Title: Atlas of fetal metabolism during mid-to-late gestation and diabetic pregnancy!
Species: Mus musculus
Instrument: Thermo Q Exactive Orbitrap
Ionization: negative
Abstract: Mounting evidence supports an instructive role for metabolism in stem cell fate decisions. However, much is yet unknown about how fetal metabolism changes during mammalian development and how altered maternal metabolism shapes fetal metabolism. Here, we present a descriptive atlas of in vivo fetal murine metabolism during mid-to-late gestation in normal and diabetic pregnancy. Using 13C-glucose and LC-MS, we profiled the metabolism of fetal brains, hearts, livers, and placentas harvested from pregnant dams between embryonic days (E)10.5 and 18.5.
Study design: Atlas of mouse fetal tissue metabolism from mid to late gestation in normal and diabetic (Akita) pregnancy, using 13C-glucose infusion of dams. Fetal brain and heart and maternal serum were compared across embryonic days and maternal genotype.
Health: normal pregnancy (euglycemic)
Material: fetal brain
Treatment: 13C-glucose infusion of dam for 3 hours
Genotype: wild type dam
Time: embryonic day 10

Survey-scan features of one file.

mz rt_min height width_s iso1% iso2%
183.029 15.60 7.7e4 42 - -
94.982 15.60 1.1e4 38 - -
184.928 15.60 9.6e3 41 - -
194.951 15.66 9.8e4 116 - -
354.878 15.66 5.7e4 112 - -
336.867 15.66 3.2e4 148 - -
280.873 15.66 1.3e4 193 - -
280.882 15.66 1.0e4 80 - -
180.957 15.72 9.8e4 197 14 -
290.029 15.72 3.6e4 197 - -
272.018 15.72 2.3e4 211 - -
103.013 15.72 1.2e4 375 - -
498.826 15.72 1.2e4 91 - -
294.911 15.78 4.3e4 59 - -
300.903 15.78 1.5e4 98 - -
156.951 15.78 1.1e4 109 - -
320.890 15.84 2.0e4 56 - -
520.808 15.84 1.7e4 48 - -
224.947 15.84 1.4e4 183 - -
299.887 15.84 1.2e4 38 - -
304.860 15.84 9.5e3 56 - -
376.860 15.89 4.5e4 63 19 -
276.901 15.89 2.3e4 80 - -
342.872 15.89 1.9e4 45 - -
185.029 15.89 1.7e4 27 - -
356.000 15.89 1.1e4 38 - -
312.875 15.89 9.8e3 35 - -
271.907 15.89 9.3e3 27 - -
260.879 15.89 9.2e3 35 - -
222.914 15.95 1.2e5 190 - -
460.842 15.95 1.9e4 41 - -
200.941 15.95 1.8e4 98 - -
344.852 15.95 1.6e4 56 - -
189.957 15.95 1.4e4 141 - -
204.912 16.01 1.4e5 52 - -
288.895 16.01 2.5e4 123 - -
332.873 16.01 1.8e4 35 - -
323.873 16.01 1.6e4 21 - -
476.817 16.01 1.2e4 31 - -
316.044 16.01 1.1e4 186 - -
346.844 16.01 1.1e4 38 - -
244.905 16.06 1.1e5 38 - -
246.929 16.06 1.1e5 52 - -
182.991 16.06 8.1e4 55 - -
224.915 16.06 7.4e4 52 - -
312.010 16.06 5.5e4 52 - -
262.907 16.06 4.8e4 48 - -
234.944 16.06 3.9e4 45 - -
306.897 16.06 3.4e4 62 - -
206.936 16.06 2.7e4 180 - -
426.854 16.06 2.5e4 21 - -
260.923 16.06 2.2e4 41 - -
382.865 16.06 1.9e4 14 - -
248.927 16.06 1.7e4 56 - -
442.830 16.06 1.6e4 27 - -
316.892 16.06 1.6e4 38 - -
227.915 16.06 1.3e4 38 - -
410.823 16.06 1.2e4 27 - -
310.877 16.12 9.3e4 34 - -
328.878 16.12 8.0e4 38 - -
350.869 16.12 7.8e4 24 - -
394.849 16.12 7.0e4 21 - -
312.901 16.12 5.6e4 41 35 -
264.908 16.12 5.3e4 41 - -
352.893 16.12 3.9e4 34 - -
377.982 16.12 3.7e4 51 - -
448.836 16.12 3.4e4 20 - -
300.916 16.12 3.4e4 24 - -
330.880 16.12 3.0e4 20 - -
146.965 16.12 2.7e4 38 - -
378.872 16.12 2.7e4 17 - -
300.893 16.12 1.3e4 21 - -
344.876 16.18 8.7e4 17 - -
291.895 16.18 8.6e4 14 - -
336.888 16.18 8.4e4 14 - -
416.841 16.18 8.4e4 17 - -
303.902 16.18 8.1e4 14 - -
311.890 16.18 6.3e4 17 - -
250.920 16.18 6.1e4 17 - -
418.866 16.18 4.7e4 17 - -
370.872 16.18 4.7e4 17 - -
434.841 16.18 4.3e4 14 - -
436.844 16.18 4.3e4 17 - -
456.833 16.18 4.1e4 24 - -
522.804 16.18 3.9e4 14 - -
283.906 16.18 3.5e4 14 - -
421.850 16.18 2.9e4 14 - -
500.812 16.18 2.8e4 20 - -
239.929 16.18 2.8e4 14 - -
304.900 16.18 2.2e4 14 - -
238.912 16.18 1.6e4 14 - -
417.974 16.18 1.5e4 27 - -
356.884 16.23 9.4e4 14 - -
364.872 16.23 9.2e4 17 - -
450.841 16.23 7.1e4 20 - -
462.848 16.23 6.4e4 14 - -
495.835 16.23 6.4e4 34 - -
397.858 16.23 6.3e4 17 - -
373.884 16.23 6.2e4 14 - -
417.856 16.23 6.1e4 14 - -
515.830 16.23 5.9e4 14 - -
366.884 16.23 5.7e4 31 - -
389.869 16.23 5.7e4 14 - -
375.868 16.23 5.5e4 10 - -
568.812 16.23 5.2e4 13 - -
399.869 16.23 5.1e4 17 - -
503.823 16.23 4.9e4 17 - -
556.804 16.23 4.7e4 14 - -
523.819 16.23 4.2e4 14 - -
419.866 16.23 4.2e4 24 - -
384.875 16.23 4.0e4 14 - -
548.815 16.23 3.9e4 13 - -
333.898 16.23 3.8e4 17 - -
478.856 16.23 3.8e4 14 - -
320.902 16.23 2.7e4 14 - -
406.869 16.23 2.3e4 14 - -
482.825 16.23 2.0e4 34 - -
505.833 16.29 5.4e4 13 - -
538.819 16.29 5.4e4 13 - -
452.851 16.29 4.8e4 13 - -
346.887 16.29 3.5e4 17 - -
82.973 16.29 2.5e4 21 - -
693.761 16.29 2.3e4 17 - -
686.275 16.35 5.5e4 20 - -
142.050 16.35 2.8e4 20 - -
134.984 16.40 1.3e5 75 - -
122.960 16.40 1.3e5 37 - -
983.668 16.40 1.1e5 24 - -
696.773 16.40 1.1e5 27 - -
182.935 16.40 1.0e5 47 - -
838.055 16.40 8.5e4 24 - -
767.411 16.40 8.4e4 30 - -
855.722 16.40 6.7e4 20 - -
873.375 16.40 6.3e4 20 - -
643.794 16.40 5.6e4 30 - -
580.812 16.40 5.3e4 30 - -
772.243 16.40 4.8e4 14 67 -
93.033 16.40 3.5e4 574 - -
771.741 16.46 2.2e5 30 15 -
791.738 16.46 1.8e5 30 - -
877.705 16.46 1.5e5 24 - -
100.958 16.46 1.5e5 20 - -
732.089 16.46 1.5e5 27 - -
754.080 16.46 1.4e5 27 - -
789.402 16.46 1.4e5 24 - -
844.719 16.46 1.3e5 24 - -
860.045 16.46 9.5e4 20 - -
895.366 16.46 9.3e4 17 - -
160.963 16.46 7.5e4 37 - -
188.969 16.46 7.5e4 24 - -
719.260 16.46 7.4e4 24 - -
739.257 16.46 5.1e4 20 - -
754.415 16.46 4.4e4 17 - -
738.754 16.52 2.4e5 27 - -
270.942 16.52 1.8e5 24 - -
683.437 16.52 1.5e5 24 - -
897.702 16.52 1.1e5 27 - -
122.975 16.52 1.1e5 34 - -
332.900 16.52 1.1e5 30 - -
749.758 16.52 9.0e4 24 - -
182.955 16.52 9.0e4 177 - -
666.278 16.52 8.8e4 27 56 -
100.991 16.52 8.5e4 37 - -
188.922 16.52 8.2e4 23 - -
205.006 16.52 8.0e4 24 - -
100.978 16.52 7.8e4 24 - -
950.684 16.52 7.8e4 24 - -
158.943 16.52 6.8e4 30 - -
124.000 16.57 2.3e5 34 - -
122.984 16.57 2.2e5 20 - -
166.899 16.57 2.2e5 24 - -
228.956 16.57 2.1e5 24 - -
182.987 16.57 2.0e5 30 - -
166.932 16.57 1.9e5 30 - -
188.974 16.57 1.8e5 24 - -
140.932 16.57 1.8e5 27 - -
294.768 16.57 1.7e5 20 - -
802.738 16.57 1.7e5 30 - -
294.845 16.57 1.7e5 17 - -
166.949 16.57 1.6e5 31 - -
188.927 16.57 1.5e5 24 - -
908.703 16.57 1.5e5 30 - -
206.870 16.57 1.5e5 20 - -
167.012 16.57 1.4e5 27 - -
140.958 16.57 1.4e5 30 - -
294.889 16.57 1.4e5 13 - -
162.935 16.57 1.4e5 24 - -
162.903 16.57 1.3e5 20 - -
122.949 16.57 1.3e5 34 - -
449.859 16.57 1.3e5 13 - -
601.803 16.57 1.2e5 34 - -
400.654 16.57 1.1e5 13 - -
184.938 16.57 1.1e5 27 - -
206.938 16.57 1.1e5 24 - -
162.951 16.57 1.1e5 17 - -
141.020 16.57 1.0e5 30 - -
185.034 16.57 1.0e5 30 - -
707.767 16.57 1.0e5 30 - -
228.885 16.57 1.0e5 24 - -
334.826 16.57 1.0e5 20 - -
207.026 16.57 9.7e4 24 - -
143.031 16.57 9.4e4 37 - -
163.013 16.57 9.2e4 24 - -
140.971 16.57 9.1e4 24 - -
122.957 16.57 9.0e4 31 - -
400.776 16.57 8.2e4 24 - -
206.959 16.57 7.5e4 24 - -
99.005 16.57 6.8e4 27 - -
144.928 16.57 6.8e4 34 - -
580.310 16.57 6.6e4 24 - -
438.864 16.57 6.4e4 27 - -
166.985 16.57 6.3e4 24 - -
115.000 16.57 6.2e4 37 - -
568.831 16.57 6.2e4 20 - -
292.908 16.57 6.1e4 30 - -
144.954 16.57 5.7e4 37 - -
145.020 16.57 5.6e4 27 - -
91.637 16.57 5.2e4 24 - -
248.996 16.57 4.7e4 27 - -
141.000 16.57 4.7e4 17 - -
621.813 16.57 4.5e4 23 - -
102.037 16.57 4.0e4 107 - -
100.981 16.63 2.5e5 20 - -
453.849 16.63 2.2e5 20 - -
100.987 16.63 2.2e5 37 - -
266.928 16.63 2.0e5 30 - -
359.891 16.63 2.0e5 20 - -
204.969 16.63 2.0e5 27 - -
256.926 16.63 1.8e5 24 - -
190.954 16.63 1.7e5 20 - -
590.812 16.63 1.6e5 20 - -
652.787 16.63 1.5e5 20 - -
250.939 16.63 1.5e5 27 - -
295.404 16.63 1.4e5 24 - -
526.826 16.63 1.4e5 34 - -
462.867 16.63 1.3e5 20 - -
303.908 16.63 1.3e5 17 - -
183.024 16.63 1.3e5 31 - -
131.966 16.63 1.2e5 24 - -
399.882 16.63 1.2e5 17 - -
100.989 16.63 1.2e5 31 - -
383.888 16.63 1.2e5 20 - -
376.905 16.63 1.2e5 20 - -
99.041 16.63 1.0e5 37 - -
84.989 16.63 9.9e4 24 - -
100.969 16.63 9.4e4 34 - -
168.972 16.63 9.3e4 40 - -
328.878 16.63 8.3e4 27 - -
296.918 16.63 7.3e4 20 - -
560.314 16.63 7.0e4 27 - -
73.726 16.63 5.7e4 17 - -
158.987 16.63 5.3e4 17 - -
199.954 16.63 5.2e4 20 - -
306.921 16.63 4.9e4 27 - -
83.724 16.63 4.8e4 17 - -
79.863 16.63 2.9e4 24 - -
166.979 16.68 2.4e5 27 - -
229.025 16.68 2.3e5 20 - -
183.983 16.68 2.3e5 17 16 -
122.970 16.68 2.1e5 37 - -
122.947 16.68 2.0e5 24 - -
228.897 16.68 1.8e5 24 - -
294.956 16.68 1.8e5 20 - -
389.876 16.68 1.8e5 20 - -
188.902 16.68 1.6e5 20 - -
162.981 16.68 1.6e5 27 - -
140.994 16.68 1.6e5 27 - -
164.977 16.68 1.6e5 27 - -
334.960 16.68 1.5e5 20 - -
166.950 16.68 1.4e5 24 - -
91.243 16.68 1.3e5 30 - -
206.980 16.68 1.3e5 24 - -
184.993 16.68 1.3e5 27 - -
334.874 16.68 1.3e5 17 - -
81.990 16.68 1.3e5 34 - -
188.972 16.68 1.3e5 27 - -
270.978 16.68 1.2e5 20 - -
167.015 16.68 1.2e5 20 - -
150.961 16.68 1.2e5 31 - -
184.900 16.68 1.1e5 30 - -
162.904 16.68 1.1e5 24 - -
166.935 16.68 1.1e5 34 - -
163.993 16.68 1.1e5 27 - -
134.972 16.68 1.0e5 30 - -
166.962 16.68 1.0e5 27 - -
372.892 16.68 1.0e5 27 - -
202.951 16.68 9.4e4 20 - -
310.934 16.68 9.1e4 27 - -
141.022 16.68 8.8e4 14 - -
163.015 16.68 8.4e4 13 - -
335.061 16.68 5.8e4 17 - -
166.927 16.68 5.2e4 27 - -
178.974 16.68 4.8e4 85 - -
840.697 16.74 2.3e5 17 - -
620.781 16.74 1.4e5 14 - -
122.955 16.74 1.2e5 24 - -
587.796 16.74 1.1e5 14 - -
100.998 16.74 1.0e5 24 - -
746.746 16.74 9.6e4 24 - -
188.956 16.74 9.2e4 27 - -
640.778 16.74 7.9e4 17 - -
165.013 16.74 7.2e4 27 - -
100.976 16.74 6.6e4 34 - -
662.772 16.74 6.5e4 27 - -
143.990 16.74 5.4e4 17 - -
145.021 16.74 4.5e4 24 - -
734.733 16.80 2.2e5 17 - -
456.858 16.80 1.3e5 20 - -
359.869 16.80 1.2e5 17 - -
302.890 16.80 1.0e5 14 - -
204.901 16.80 8.4e4 20 - -
293.898 16.86 1.9e5 17 - -
644.743 16.86 1.9e5 14 - -
424.828 16.86 1.8e5 17 - -
253.905 16.86 1.8e5 20 - -
578.771 16.86 1.5e5 17 - -
383.855 16.86 1.4e5 14 - -
204.944 16.86 1.4e5 17 - -
766.681 16.86 6.7e4 13 - -
204.987 16.86 4.3e4 27 - -
204.932 16.86 2.8e4 20 - -
410.833 16.91 2.5e5 17 - -
266.913 16.91 2.3e5 27 - -
554.752 16.91 1.8e5 41 - -
116.924 16.91 1.7e5 30 - -
344.861 16.91 1.6e5 20 - -
371.846 16.91 1.4e5 13 - -
138.958 16.91 1.3e5 27 - -
138.896 16.91 1.1e5 30 - -
472.832 16.91 1.0e5 17 - -
660.716 16.91 1.0e5 10 - -
182.898 16.91 9.4e4 75 - -
594.745 16.91 8.9e4 13 - -
375.843 16.91 6.6e4 17 - -
309.872 16.91 6.5e4 27 - -
182.865 16.91 6.3e4 20 - -
180.951 16.91 6.1e4 27 - -
282.902 16.91 5.9e4 27 - -
182.922 16.91 5.9e4 20 - -
638.734 16.91 5.4e4 24 - -
203.928 16.91 5.0e4 27 - -
224.921 16.91 4.7e4 24 - -
244.804 16.91 4.7e4 13 - -
534.769 16.91 4.4e4 20 - -
556.750 16.91 4.1e4 31 - -
350.894 16.91 4.1e4 13 - -
390.849 16.91 4.0e4 20 - -
138.982 16.91 3.7e4 35 - -
325.867 16.91 3.3e4 17 - -
244.931 16.97 2.2e5 30 - -
532.770 16.97 1.8e5 20 - -
488.781 16.97 1.8e5 35 - -
450.786 16.97 1.3e5 27 - -
158.949 16.97 1.3e5 30 - -
146.985 16.97 1.1e5 44 - -
488.807 16.97 1.0e5 20 - -
116.943 16.97 1.0e5 24 - -
204.991 16.97 9.6e4 24 - -
366.868 16.97 8.2e4 24 - -
163.935 16.97 8.2e4 24 - -
676.690 16.97 6.9e4 17 - -
204.920 16.97 6.5e4 24 - -
782.655 16.97 6.5e4 17 - -
510.788 16.97 5.8e4 17 - -
490.779 16.97 5.1e4 35 - -
610.718 16.97 5.0e4 38 - -
72.975 16.97 4.9e4 13 - -
181.946 16.97 4.7e4 20 - -
888.619 16.97 4.7e4 35 - -
428.804 16.97 4.6e4 17 - -
654.709 16.97 4.3e4 38 - -
198.962 16.97 4.0e4 20 - -
238.888 16.97 3.9e4 24 - -
493.784 16.97 3.0e4 35 - -
238.897 17.02 2.5e5 24 - -
426.807 17.02 2.1e5 24 - -
442.781 17.02 1.9e5 20 - -
116.926 17.02 1.5e5 38 - -
570.726 17.02 1.5e5 41 - -
384.815 17.02 1.4e5 20 - -
115.974 17.02 1.4e5 30 - -
269.879 17.02 1.3e5 24 - -
138.984 17.02 1.2e5 27 - -
138.923 17.02 1.2e5 31 - -
382.843 17.02 1.1e5 20 - -
204.879 17.02 9.5e4 38 - -
242.894 17.02 9.4e4 20 - -
360.835 17.02 9.2e4 24 - -
440.801 17.02 9.1e4 41 - -
203.907 17.02 8.9e4 20 - -
284.885 17.02 8.9e4 24 - -
216.930 17.02 8.5e4 35 - -
182.997 17.02 8.3e4 41 - -
400.789 17.02 7.1e4 20 - -
116.975 17.02 6.7e4 28 - -
72.961 17.02 6.2e4 27 - -
116.952 17.02 6.2e4 31 - -
98.947 17.02 5.6e4 27 - -
182.903 17.02 5.6e4 34 - -
526.763 17.02 5.5e4 27 - -
